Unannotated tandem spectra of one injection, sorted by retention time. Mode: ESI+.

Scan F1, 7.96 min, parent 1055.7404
685.4352 [100];
393.2977 [49];
686.4376 [44];
394.3009 [15];
687.4374 [10];
688.4537 [4]

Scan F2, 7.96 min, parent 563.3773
563.3738 [100];
561.3915 [40];
224.1245 [28];
232.1445 [23];
414.2026 [21];
530.5490 [21];
335.8159 [20];
521.3473 [20];
191.0863 [20];
206.0431 [20];
360.2396 [20];
561.4760 [20];
342.2104 [19];
561.8547 [19];
281.2225 [18];
558.1574 [18];
457.1188 [17];
478.0941 [17];
413.2998 [17];
429.2840 [17];
485.5340 [17];
523.3578 [17];
561.0530 [17];
491.1857 [16];
360.1489 [16];
556.5740 [16];
424.0670 [16];
211.1511 [15]

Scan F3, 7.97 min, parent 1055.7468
685.4346 [100];
393.2978 [61];
686.4377 [38];
394.3003 [14];
687.4403 [10]

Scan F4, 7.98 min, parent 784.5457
393.2974 [100];
122.0967 [82];
413.2659 [46];
394.2989 [25];
414.2671 [22];
124.0886 [17];
123.0969 [14];
301.1423 [13];
551.3250 [12];
607.3902 [8];
495.2688 [7];
439.2007 [7];
608.3970 [4];
664.4520 [4];
552.3376 [4];
125.0921 [4];
496.2704 [3];
121.0853 [3];
663.4524 [3];
189.0143 [3];
107.0738 [3]

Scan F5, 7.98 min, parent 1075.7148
685.4348 [100];
686.4368 [62];
413.2650 [42];
687.4402 [14];
414.2693 [12];
415.2827 [4];
301.1396 [4]

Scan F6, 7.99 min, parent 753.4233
685.4312 [100];
94.0661 [22];
686.4327 [20];
497.2871 [19];
413.2592 [17];
687.4266 [16];
551.3299 [13];
694.9009 [13];
353.1705 [12];
495.2715 [12];
387.2378 [12];
425.2545 [12];
552.3178 [12];
423.2476 [11];
389.3006 [11];
685.4971 [11];
552.1782 [11];
241.1330 [10];
592.3511 [10];
278.0440 [9];
750.9941 [9];
242.3027 [9];
444.2029 [9];
456.8634 [9];
494.2206 [9];
509.2573 [9];
620.7148 [9];
670.9557 [9]

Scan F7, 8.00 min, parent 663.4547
495.2654 [100];
551.3284 [68];
439.2040 [63];
383.1402 [48];
496.2686 [45];
327.0779 [32];
552.3309 [21];
440.2072 [20];
384.1439 [15];
607.3901 [14];
608.3904 [9];
251.0462 [6];
497.2718 [6];
307.1102 [6];
553.3366 [5];
441.2074 [5];
328.0821 [5];
147.1187 [4];
385.1506 [4];
363.1737 [3]

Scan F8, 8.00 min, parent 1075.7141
685.4349 [100];
686.4371 [43];
413.2661 [36];
687.4417 [13];
414.2685 [9];
301.1403 [4]

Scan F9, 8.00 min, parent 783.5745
122.0971 [100];
393.2970 [27];
413.2640 [13];
394.3019 [10];
123.0939 [10];
495.2679 [10];
551.3250 [10];
124.0887 [9];
301.1363 [9];
607.3820 [8];
414.2700 [5];
552.3393 [5];
125.0849 [4];
107.0735 [4];
496.2644 [3];
439.2031 [3];
383.1440 [3];
685.4296 [3]

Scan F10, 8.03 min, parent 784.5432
122.0973 [100];
124.0885 [30];
123.0968 [17];
607.3898 [14];
495.2649 [10];
551.3329 [9];
107.0746 [9];
125.0915 [7];
496.2686 [7];
106.0697 [6];
440.2072 [6];
686.4342 [5];
781.4936 [5];
552.3414 [5];
663.4323 [5];
671.4405 [4];
685.4426 [4];
553.3340 [4];
120.0821 [4];
67.9707 [3];
687.4580 [3];
236.2410 [3];
568.4169 [3];
86.0757 [3];
125.1107 [3];
47.9412 [3];
383.1439 [3];
88.0983 [3]

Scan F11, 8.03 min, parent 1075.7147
685.4354 [100];
686.4393 [48];
413.2646 [26];
414.2663 [19];
301.1504 [11];
411.3033 [8];
687.4489 [8];
415.2995 [7];
412.3022 [7];
334.3331 [6];
383.4404 [6];
302.1510 [5];
374.3596 [5];
626.7891 [5];
410.2747 [5];
321.6888 [4];
384.2007 [4];
310.8385 [4];
113.1451 [4];
297.0834 [4];
371.1280 [4];
416.4273 [4];
592.3802 [4];
692.6206 [4];
254.7771 [4];
474.2462 [4];
691.3954 [4];
1071.7374 [4]

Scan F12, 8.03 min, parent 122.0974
107.0724 [100];
122.1004 [81];
106.0664 [59];
75.8809 [29];
107.0353 [26];
120.0865 [25];
49.0207 [25];
107.1424 [7]

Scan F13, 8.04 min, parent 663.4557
495.2641 [100];
439.2023 [71];
551.3271 [66];
383.1404 [48];
496.2667 [37];
327.0756 [29];
552.3290 [26];
440.2057 [22];
607.3886 [14];
384.1447 [12];
307.1107 [9];
608.3926 [8];
251.0467 [7];
497.2690 [7];
441.2081 [5];
147.1166 [5];
363.1667 [4];
308.1063 [4];
328.0866 [4];
385.1447 [3];
663.4635 [3]

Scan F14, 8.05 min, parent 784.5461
122.0974 [100];
123.0960 [24];
124.0875 [14];
107.0718 [11];
551.3242 [9];
495.2689 [8];
607.3864 [7];
663.4559 [7];
686.4589 [7];
496.2721 [7];
439.2018 [6];
330.2710 [6];
685.4304 [4];
175.9716 [4];
726.8221 [4];
135.0767 [4];
456.2763 [4];
495.1190 [4];
125.0916 [3];
664.4703 [3];
496.2375 [3];
122.0579 [3];
430.2822 [3]

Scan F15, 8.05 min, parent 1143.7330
685.4336 [100];
686.4366 [47];
481.2834 [26];
687.4404 [11];
482.2870 [8]

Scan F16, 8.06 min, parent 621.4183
621.4169 [100];
481.2788 [58];
162.1259 [36];
482.2983 [28];
347.1711 [24];
185.1410 [19];
430.5300 [18];
618.4365 [18];
164.1450 [18];
311.2895 [18];
142.9369 [18];
619.4468 [18];
161.1078 [16];
120.0733 [16];
123.1018 [16];
481.3263 [16];
217.0245 [15];
533.3947 [15];
619.3808 [15];
353.0978 [15];
126.1035 [15];
367.3493 [15];
91.9332 [14];
166.1587 [14];
266.9691 [14];
618.4717 [14];
161.0799 [14];
163.9800 [14]

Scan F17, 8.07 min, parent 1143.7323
685.4349 [100];
686.4386 [48];
481.2824 [27];
687.4391 [10];
482.2824 [7]

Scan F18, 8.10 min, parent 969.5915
511.2931 [100];
481.2845 [39];
512.2961 [29];
482.2873 [12];
513.3007 [8];
304.3017 [7];
175.9529 [4];
305.3020 [4];
483.2986 [4];
305.1914 [4]

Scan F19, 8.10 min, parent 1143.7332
685.4343 [100];
686.4390 [41];
481.2791 [18];
482.2840 [11];
355.0645 [9];
687.4324 [8];
552.3348 [7];
341.0134 [7];
484.1468 [6];
429.1055 [5];
107.1177 [5];
664.4540 [5];
423.2475 [5];
443.9595 [5];
373.0974 [5];
116.0484 [4];
207.0355 [4];
489.2377 [4];
129.9904 [4];
285.0334 [4];
359.0271 [4];
445.1051 [4];
483.4659 [4];
686.5568 [4];
249.1725 [4];
485.3734 [4];
517.8469 [4];
659.0280 [4]

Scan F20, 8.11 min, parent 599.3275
599.3236 [100];
265.0716 [4];
321.1223 [3];
597.4272 [3];
377.1965 [3];
498.4637 [3];
108.0835 [3];
492.4035 [2];
590.8744 [2];
596.6063 [2];
102.0157 [2];
117.0911 [2];
433.2575 [2];
507.1931 [2];
183.1020 [2];
198.1158 [2];
341.7060 [2];
569.2633 [2];
255.2315 [2];
284.2811 [2];
592.2589 [2];
555.4660 [2];
257.2003 [2];
424.8458 [2];
114.0933 [2];
151.1466 [2];
205.1669 [2];
590.2940 [2]

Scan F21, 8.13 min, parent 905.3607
242.1520 [100];
608.4045 [74];
903.5905 [74];
241.1624 [72];
330.2689 [60];
112.8678 [58];
513.3389 [58];
686.4402 [57];
52.9988 [55];
244.2614 [55];
675.4429 [55];
216.9307 [53];
244.1664 [52];
283.0878 [49];
366.2782 [49];
240.1533 [47];
503.1136 [46];
107.9639 [45];
243.1144 [45];
333.2057 [45];
414.4413 [45];
420.3086 [44];
115.0712 [43];
226.9511 [43];
246.1169 [43];
681.4409 [43];
98.9335 [41];
202.1137 [41]

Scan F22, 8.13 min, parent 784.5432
122.0972 [100];
124.0880 [27];
439.1989 [22];
123.0907 [20];
495.2618 [20];
607.3846 [14];
551.3210 [13];
107.0731 [12];
384.9499 [11];
207.1787 [10];
732.4348 [9];
780.5472 [9];
100.0433 [9];
121.9914 [9];
511.3844 [9];
663.4552 [9];
108.0702 [8];
568.4247 [8];
108.0839 [8];
362.9832 [8];
167.1144 [8];
272.1516 [8];
452.2973 [8];
552.3393 [8];
226.9489 [8];
496.2645 [8];
677.4410 [8];
709.4724 [8]

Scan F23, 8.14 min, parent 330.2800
330.2776 [100];
314.2492 [41];
315.2523 [17];
230.1589 [8];
298.2060 [7];
300.2339 [7];
284.2129 [5];
316.2574 [5];
328.1617 [5];
245.1762 [4];
242.8915 [4];
244.1653 [4];
255.9569 [4];
185.1166 [3];
160.0811 [3];
317.2632 [3];
194.8684 [3];
326.1302 [3];
116.1411 [3];
285.7393 [3];
134.1092 [3];
293.1036 [3];
157.0961 [3];
177.9996 [3];
188.1046 [3];
298.2299 [3];
174.0918 [3];
226.1580 [3]

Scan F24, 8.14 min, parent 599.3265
135.1160 [100];
294.9088 [98];
483.3739 [92];
505.8404 [89];
286.3048 [86];
249.8799 [82];
77.0434 [81];
171.0689 [81];
235.0493 [79];
270.2211 [79];
576.0532 [79];
350.1718 [77];
518.5966 [77];
163.1477 [76];
458.4342 [76];
123.1151 [74];
133.0924 [74];
280.2119 [74];
484.9899 [74];
278.0605 [73];
359.3823 [73];
365.2124 [73];
386.2122 [73];
429.1517 [73];
529.3894 [73];
235.0920 [71];
454.0979 [71];
504.1497 [71]

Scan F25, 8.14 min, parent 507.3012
505.3372 [100];
507.3033 [63];
196.0705 [27];
505.5539 [25];
469.3996 [25];
271.2396 [24];
170.1512 [24];
351.0438 [23];
384.2356 [23];
466.9019 [23];
475.4125 [23];
245.0926 [22];
309.2670 [22];
162.1349 [22];
172.1457 [22];
302.8258 [22];
466.5365 [22];
429.2983 [21];
475.2997 [21];
457.0248 [20];
460.8493 [20];
465.3078 [20];
189.0831 [20];
282.9605 [20];
340.1405 [20];
380.8179 [20];
147.1144 [19];
182.8974 [19]

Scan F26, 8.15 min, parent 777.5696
777.5680 [100];
175.1381 [18];
663.4411 [14];
551.3237 [14];
138.1356 [12];
366.9184 [12];
443.3302 [12];
102.0599 [12];
736.5934 [12];
133.0860 [11];
693.9951 [11];
775.9986 [11];
384.1419 [11];
161.1051 [10];
511.8203 [10];
634.3402 [10];
639.3729 [10];
170.0007 [10];
203.1818 [10];
518.3610 [10];
184.1592 [9];
268.0140 [9];
495.2629 [9];
328.2506 [9];
607.3917 [9];
255.1615 [9];
480.2023 [9];
98.0368 [9]

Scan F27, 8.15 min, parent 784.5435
122.0982 [100];
608.3995 [30];
495.2697 [29];
607.3687 [29];
123.0937 [28];
219.1672 [28];
713.4263 [25];
511.3587 [24];
407.1882 [22];
601.3119 [21];
663.4497 [20];
115.0306 [20];
327.3179 [20];
203.0995 [19];
484.2057 [18];
781.5046 [18];
781.6028 [18];
138.1076 [17];
429.4156 [17];
136.1405 [17];
328.2651 [17];
771.2268 [16];
310.1497 [16];
250.8750 [16];
647.5618 [16];
151.1172 [15];
496.2674 [15];
648.4382 [15]

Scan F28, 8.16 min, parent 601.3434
601.3409 [100];
599.3247 [3];
598.3899 [2];
586.5381 [2];
571.3293 [1];
517.8538 [1];
442.7401 [1];
482.0011 [1];
98.9860 [1];
598.5396 [1];
131.0682 [1];
265.1123 [1];
512.2259 [1];
355.9760 [1];
552.8191 [1];
505.2946 [1];
580.4421 [1];
179.1779 [1];
309.1192 [1];
453.0724 [1];
596.5826 [1];
107.9660 [1];
264.1896 [1];
328.1675 [1];
375.2294 [1];
477.8286 [1];
489.4271 [1];
549.0678 [1]

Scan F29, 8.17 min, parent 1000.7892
495.2668 [100];
551.3265 [94];
607.3898 [68];
663.4510 [58];
664.4556 [40];
608.3946 [34];
552.3292 [27];
496.2652 [26];
439.2000 [25];
440.2068 [13];
665.4536 [13];
609.3865 [9];
553.3267 [7];
383.1429 [5];
425.2974 [5];
497.2650 [4];
666.4500 [4];
151.1564 [4];
441.1998 [4];
497.3706 [4];
209.2120 [3];
225.0431 [3];
338.1284 [3];
466.0811 [3];
328.1147 [3];
385.1548 [3];
398.8141 [3];
663.5872 [3]

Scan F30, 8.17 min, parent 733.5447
733.5432 [100];
720.6703 [13];
398.2975 [12];
731.8318 [12];
466.5668 [11];
500.3097 [11];
399.3389 [10];
650.4521 [10];
569.0149 [10];
731.1428 [10];
283.2587 [10];
180.1436 [10];
225.9367 [9];
256.2119 [9];
279.1236 [9];
187.1423 [9];
400.3099 [9];
415.1995 [9];
616.0624 [9];
215.1813 [9];
230.1262 [9];
267.0798 [9];
393.2967 [9];
402.2635 [9];
689.4946 [9];
729.4755 [9];
170.0059 [8];
293.1105 [8]

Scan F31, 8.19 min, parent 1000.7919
495.2666 [100];
607.3899 [58];
551.3260 [52];
663.4515 [51];
496.2650 [35];
439.2036 [30];
552.3291 [29];
608.3912 [26];
664.4526 [19];
440.2073 [16];
609.3969 [15];
497.2657 [14];
665.4612 [12];
553.3401 [11];
553.3094 [8];
266.9936 [8];
341.2684 [7];
383.1380 [7];
515.8990 [6];
355.0753 [6];
161.1229 [5];
983.6512 [5];
495.3405 [5];
519.2043 [5];
946.1447 [5];
937.5690 [5];
342.2471 [5];
337.2909 [5]

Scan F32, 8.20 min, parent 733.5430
733.5428 [100];
509.3111 [39];
158.9651 [32];
151.1373 [26];
547.8093 [23];
186.0819 [23];
203.1308 [23];
730.1733 [23];
499.4019 [22];
457.3101 [20];
338.3297 [20];
619.3766 [20];
691.4349 [20];
374.3094 [19];
580.7202 [19];
677.4257 [19];
512.3069 [19];
216.0873 [18];
279.1402 [18];
246.1782 [18];
226.9549 [17];
730.4889 [17];
676.6541 [17];
123.0709 [17];
258.1588 [17];
265.0670 [17];
730.9706 [17];
703.1147 [16]

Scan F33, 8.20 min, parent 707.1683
707.1586 [100];
705.5339 [37];
356.0681 [26];
361.0082 [22];
342.0200 [21];
358.0668 [21];
286.0154 [20];
299.0757 [19];
476.0899 [19];
705.1005 [19];
223.0976 [19];
382.2369 [19];
366.3050 [18];
180.9111 [18];
472.9596 [17];
509.3066 [17];
621.5232 [17];
284.3014 [16];
337.1008 [16];
97.1030 [16];
283.0644 [16];
73.0863 [16];
178.2307 [15];
267.0017 [15];
270.0024 [15];
686.8133 [15];
243.1740 [15];
355.0706 [15]

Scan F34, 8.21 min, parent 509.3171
509.3152 [100];
469.3727 [10];
494.4683 [8];
507.3430 [8];
506.3355 [7];
495.5000 [6];
414.8629 [5];
448.5086 [5];
496.5372 [5];
159.0956 [5];
185.8865 [5];
266.8228 [5];
495.1412 [5];
507.4336 [4];
138.9063 [4];
246.1875 [4];
267.8056 [4];
467.3151 [4];
172.0073 [4];
297.1690 [4];
337.0862 [4];
367.2274 [4];
470.3144 [4];
104.9698 [4];
216.9219 [4];
361.8163 [4];
375.3999 [4];
345.1805 [4]

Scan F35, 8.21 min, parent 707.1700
707.1635 [100];
281.0542 [14];
282.0595 [13];
299.0600 [12];
705.4835 [12];
357.0811 [11];
705.5361 [11];
355.0748 [9];
343.0134 [8];
266.9983 [8];
356.0651 [8];
703.4929 [8];
431.0877 [7];
361.0208 [7];
375.0722 [7];
223.0635 [6];
577.3486 [6];
143.9667 [6];
158.9664 [6];
224.0577 [6];
326.9827 [6];
144.9307 [6];
266.1178 [6];
342.0130 [6];
705.5920 [6];
190.0861 [6];
341.8348 [6];
359.0627 [5]

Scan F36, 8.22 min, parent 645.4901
645.4887 [100];
641.9120 [15];
441.3006 [14];
624.5685 [11];
205.1983 [10];
643.2642 [10];
247.0502 [9];
622.0740 [9];
256.9865 [9];
121.0171 [8];
161.1128 [8];
604.4124 [8];
605.4791 [8];
205.0842 [8];
209.1947 [8];
381.1365 [8];
643.4260 [8];
388.0959 [7];
457.9828 [7];
578.5113 [7];
641.5238 [7];
642.4517 [7];
233.1644 [7];
642.5627 [7];
282.2947 [7];
307.2125 [7];
601.8491 [7];
509.3294 [6]

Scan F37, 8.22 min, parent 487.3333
319.1479 [100];
375.2119 [87];
263.0834 [51];
485.3571 [42];
243.0374 [31];
264.0855 [30];
376.2166 [30];
129.0662 [27];
484.4925 [27];
143.0774 [24];
215.1871 [24];
485.4592 [21];
122.1124 [20];
135.1160 [20];
148.1253 [20];
172.8724 [20];
390.2711 [20];
454.3970 [20];
485.7530 [20];
136.1127 [19];
271.1151 [19];
374.1901 [19];
449.2971 [19];
243.1398 [18];
132.9938 [18];
147.0276 [18];
274.0527 [18];
312.9038 [18]

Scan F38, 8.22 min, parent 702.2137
355.0667 [100];
299.0615 [69];
223.0644 [61];
281.0527 [60];
359.0267 [58];
225.0447 [57];
429.0904 [55];
286.0061 [49];
149.0417 [49];
266.9960 [48];
357.0742 [41];
356.0692 [34];
341.0161 [30];
430.0983 [27];
283.0397 [26];
300.0716 [21];
699.9781 [21];
285.0082 [20];
371.1017 [18];
224.0605 [18];
645.3818 [17];
699.4495 [17];
268.9973 [17];
360.0288 [16];
319.0490 [16];
342.0200 [16];
167.0562 [15];
262.9036 [15]

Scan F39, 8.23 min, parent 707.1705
707.1697 [100];
705.4756 [19];
356.0681 [18];
287.0093 [11];
361.0301 [10];
285.0092 [10];
149.0496 [10];
705.5214 [10];
226.0449 [10];
283.0425 [10];
360.0182 [9];
223.0488 [9];
301.0647 [8];
341.0209 [8];
683.7031 [7];
227.0345 [7];
359.0338 [7];
151.1173 [7];
604.3811 [6];
211.0064 [6];
297.0731 [6];
693.3751 [6];
698.7783 [6];
204.9390 [6];
225.0630 [6];
553.4043 [6];
431.0576 [6];
572.6860 [6]

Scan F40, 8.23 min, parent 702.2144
225.0422 [100];
285.0096 [100];
355.0677 [98];
299.0645 [89];
281.0539 [79];
223.0634 [71];
149.0439 [60];
356.0683 [57];
341.0159 [50];
359.0258 [42];
207.0334 [42];
266.9980 [41];
226.0455 [33];
360.0361 [30];
342.0132 [29];
700.4677 [28];
282.0543 [27];
147.0685 [26];
373.0860 [26];
301.0659 [25];
372.1040 [24];
429.0832 [24];
224.0614 [22];
255.1057 [21];
431.0796 [20];
205.1983 [19];
209.0278 [19];
286.0193 [19]

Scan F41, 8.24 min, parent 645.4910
645.4971 [100];
129.9995 [13];
595.7274 [12];
312.3339 [12];
643.5518 [12];
641.9072 [11];
199.9747 [11];
100.0732 [11];
208.0420 [11];
191.1798 [11];
390.2437 [11];
615.2526 [10];
643.6177 [10];
643.9156 [10];
121.0130 [10];
236.1401 [10];
475.2783 [9];
529.4501 [9];
545.3468 [9];
607.3743 [9];
122.0926 [9];
318.1965 [9];
473.3797 [9];
603.4630 [9];
606.4820 [9];
283.0745 [9];
613.1366 [9];
533.4639 [9]

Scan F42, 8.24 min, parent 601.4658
601.4639 [100];
328.1572 [14];
599.4405 [12];
228.1499 [11];
491.2650 [11];
117.0912 [10];
599.4695 [9];
376.2103 [9];
556.1607 [9];
184.8931 [9];
352.8437 [9];
215.8505 [9];
181.1173 [8];
485.3699 [8];
417.2419 [8];
577.4014 [8];
599.4623 [8];
405.0387 [8];
489.4360 [8];
518.2253 [8];
598.9315 [8];
273.1409 [8];
580.7252 [8];
231.1025 [8];
481.3023 [8];
502.5113 [8];
517.3649 [8];
562.4058 [8]

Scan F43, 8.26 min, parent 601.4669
328.1621 [100];
329.1663 [20];
599.3083 [19];
269.9825 [15];
563.4191 [15];
561.4218 [14];
559.3286 [13];
305.1961 [12];
380.7753 [12];
122.0970 [11];
598.5189 [11];
328.1230 [11];
205.1584 [11];
343.2420 [11];
539.4241 [11];
241.1299 [11];
303.2937 [11];
599.3908 [11];
274.9068 [10];
506.2890 [10];
197.0108 [10];
505.2839 [10];
262.1587 [10];
316.2822 [10];
490.5594 [10];
117.0933 [10];
177.1377 [10];
189.0695 [10]

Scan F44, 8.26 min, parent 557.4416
557.4377 [100];
555.4558 [9];
311.3322 [8];
321.7244 [8];
320.2019 [8];
528.2363 [8];
137.1317 [7];
123.1173 [7];
163.1452 [7];
314.1867 [7];
489.2246 [7];
513.7811 [7];
149.1323 [7];
275.9902 [7];
552.0239 [7];
145.1081 [6];
555.8671 [6];
202.9125 [6];
468.1071 [6];
481.6822 [6];
122.0948 [6];
189.1625 [6];
555.1613 [6];
105.0330 [6];
537.4614 [6];
554.9344 [6];
224.0767 [6];
241.1392 [6]

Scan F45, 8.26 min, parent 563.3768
563.3751 [100];
561.3877 [27];
521.3512 [22];
329.1818 [18];
525.4058 [16];
111.1176 [15];
251.1400 [15];
561.1262 [14];
477.8198 [14];
515.3120 [13];
560.3698 [13];
121.1028 [12];
470.4094 [12];
310.3040 [12];
321.2106 [12];
520.3382 [12];
520.3715 [12];
547.4880 [12];
352.3242 [11];
530.4755 [11];
173.1159 [11];
226.9429 [11];
286.0592 [11];
488.3138 [11];
178.0607 [10];
293.1276 [10];
394.2484 [10];
523.3713 [10]

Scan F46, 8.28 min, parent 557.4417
557.4393 [100];
555.4526 [16];
519.3611 [14];
184.8947 [12];
185.1357 [11];
553.9007 [11];
243.2020 [11];
151.0977 [11];
379.3320 [10];
401.3540 [10];
554.8765 [10];
292.2151 [10];
159.0831 [9];
243.1182 [9];
516.4102 [9];
242.1962 [9];
555.3642 [9];
97.9069 [9];
147.0759 [8];
327.1880 [8];
438.3289 [8];
280.2287 [8];
339.2970 [8];
391.2942 [8];
518.3613 [8];
50.8987 [8];
459.3641 [8];
511.2445 [8]

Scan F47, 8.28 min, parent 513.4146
513.4108 [100];
116.0553 [60];
238.9620 [28];
511.3985 [20];
275.9009 [18];
228.9689 [16];
163.1503 [15];
177.9774 [15];
229.9767 [12];
283.9842 [12];
164.9986 [12];
259.1223 [11];
95.0896 [11];
185.1308 [11];
148.0721 [10];
186.1363 [10];
238.2213 [10];
144.0982 [10];
246.1908 [10];
67.9313 [10];
283.7983 [10];
303.1309 [10];
456.5359 [10];
470.4268 [10];
239.9767 [9];
469.3766 [9];
473.2678 [9];
140.8909 [9]

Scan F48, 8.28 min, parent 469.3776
469.3839 [100];
467.8188 [32];
215.1872 [32];
287.1703 [30];
228.0928 [30];
322.2102 [28];
336.1150 [28];
416.2952 [28];
202.1607 [27];
205.1926 [26];
413.2876 [26];
443.8507 [26];
223.1066 [26];
311.3147 [25];
189.8119 [25];
288.1699 [24];
252.1409 [24];
297.2549 [24];
303.0477 [24];
259.1704 [23];
403.3861 [23];
191.1551 [22];
400.2583 [22];
270.2409 [22];
295.2167 [22];
111.0840 [21];
186.1091 [21];
467.2749 [21]

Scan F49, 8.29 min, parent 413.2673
411.3864 [100];
170.0994 [95];
47.9784 [81];
186.1346 [81];
154.9978 [75];
186.0968 [73];
399.3509 [73];
240.1420 [72];
374.3557 [70];
389.4067 [70];
54.0208 [69];
245.1893 [67];
349.1969 [67];
132.0681 [66];
135.9456 [63];
213.0438 [63];
256.1004 [63];
342.2841 [63];
398.3456 [63];
145.1057 [61];
301.1313 [61];
342.1809 [61];
137.1037 [59];
391.3060 [59];
411.3275 [59];
276.0333 [58];
146.0976 [55];
189.0120 [55]

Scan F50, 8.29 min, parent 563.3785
563.3791 [100];
561.3958 [36];
561.3791 [26];
525.3090 [18];
525.4080 [15];
521.3028 [14];
521.3601 [13];
381.2688 [13];
101.0431 [13];
427.2740 [13];
521.4426 [12];
561.8593 [12];
344.2975 [12];
105.0718 [11];
403.2782 [11];
199.1004 [11];
216.1576 [11];
158.9551 [11];
268.3042 [11];
280.1215 [11];
104.9515 [11];
253.0012 [11];
307.1014 [11];
561.3295 [11];
111.0442 [10];
251.0581 [10];
189.9545 [10];
450.2385 [10]

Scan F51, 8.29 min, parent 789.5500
789.5476 [100];
297.1067 [33];
279.0878 [32];
124.0887 [29];
233.0755 [27];
787.5659 [25];
618.4212 [24];
729.5255 [23];
161.1046 [21];
617.3987 [19];
428.6945 [17];
496.2779 [17];
88.8697 [17];
104.0583 [17];
139.0753 [17];
787.5284 [17];
271.2463 [17];
317.1833 [17];
241.1670 [17];
341.2648 [16];
357.0396 [16];
787.2501 [16];
787.0295 [16];
189.0942 [16];
359.1901 [16];
786.5895 [16];
440.1987 [15];
477.0893 [15]

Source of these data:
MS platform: maXis
Run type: standard
Extract: methanol
Dose: 10 µM
Project: NIH Pharmacologically Active Library
